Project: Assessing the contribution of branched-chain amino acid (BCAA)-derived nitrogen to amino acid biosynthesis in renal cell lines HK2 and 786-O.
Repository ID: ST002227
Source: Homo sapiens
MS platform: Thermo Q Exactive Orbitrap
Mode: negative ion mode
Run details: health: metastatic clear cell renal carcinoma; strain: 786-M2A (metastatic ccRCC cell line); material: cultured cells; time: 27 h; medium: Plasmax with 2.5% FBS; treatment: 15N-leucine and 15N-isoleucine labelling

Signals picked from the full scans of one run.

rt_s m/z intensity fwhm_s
6 107.934 2.3e5 7
6 156.943 1.1e5 69
7 125.900 1.3e5 5
9 129.092 5.3e5 9
11 123.902 4.8e5 9
11 103.999 4.1e5 12
11 85.029 2.6e5 8
13 116.928 6.6e5 7
14 125.900 1.6e5 6
16 129.092 5.6e5 8
16 80.917 1.3e5 13
18 154.942 6.4e4 39
19 116.928 6.0e5 19
23 76.970 1.8e5 19
28 129.092 5.8e5 21
28 125.900 2.3e5 30
28 249.781 8.2e4 74
29 103.999 4.2e5 4
29 95.980 2.6e5 6
32 78.919 1.2e5 22
33 103.999 4.2e5 5
33 85.029 2.5e5 7
33 160.849 7.6e4 71
35 158.851 5.8e4 75
37 84.009 3.9e5 21
37 216.830 1.0e5 76
37 258.782 6.5e4 68
38 103.999 4.6e5 18
38 85.029 2.8e5 5
40 78.919 1.1e5 26
42 95.980 2.5e5 32
44 76.970 1.8e5 30
45 85.029 2.7e5 12
50 125.900 2.0e5 13
53 116.928 5.9e5 8
54 105.936 7.4e5 76
54 203.834 2.1e5 75
54 198.864 9.0e4 107
54 247.783 5.9e4 66
55 103.999 4.5e5 8
55 80.917 1.3e5 43
58 84.009 3.9e5 10
58 80.012 1.8e5 19
58 92.021 1.4e5 12
60 85.029 2.9e5 25
60 96.977 1.7e5 18
62 103.999 4.2e5 15
62 196.866 3.3e5 79
66 76.970 2.0e5 5
67 205.832 2.2e5 75
72 310.902 7.9e4 76
75 121.029 6.0e5 6
77 116.928 8.3e5 17
77 214.832 2.4e5 76
77 80.917 1.5e5 12
77 156.943 9.3e4 9
78 170.996 4.4e5 70
78 194.868 3.9e5 78
78 212.834 2.4e5 78
78 78.919 1.3e5 22
78 207.829 8.4e4 75
80 273.127 1.9e5 8
81 647.247 4.3e5 5
81 745.503 2.4e5 6
81 661.438 2.2e5 8
81 465.304 1.5e5 6
81 458.256 7.2e4 7
81 411.089 5.7e4 14
82 489.277 4.5e5 8
82 339.199 3.9e5 9
82 353.199 1.5e5 12
82 534.262 1.5e5 8
82 507.368 1.1e5 9
82 457.247 9.9e4 7
82 118.323 9.7e4 7
82 462.205 7.6e4 6
82 478.199 6.4e4 5
84 747.517 6.8e5 13
84 433.140 6.0e5 9
84 421.226 5.4e5 9
84 628.324 1.3e5 8
84 738.507 1.3e5 9
84 303.232 1.1e5 12
84 511.355 1.1e5 10
84 614.308 1.1e5 10
84 459.230 9.9e4 5
84 718.417 9.7e4 5
84 397.225 9.7e4 10
84 660.314 8.1e4 9
84 417.145 6.9e4 9
84 317.139 6.5e4 8
84 646.297 5.5e4 7
85 281.248 8.2e5 12
85 297.152 8.2e5 9
85 746.512 8.1e5 12
85 720.497 2.3e5 12
85 341.188 1.7e5 10
85 509.288 1.4e5 10
85 449.135 1.3e5 13
85 327.232 1.2e5 10
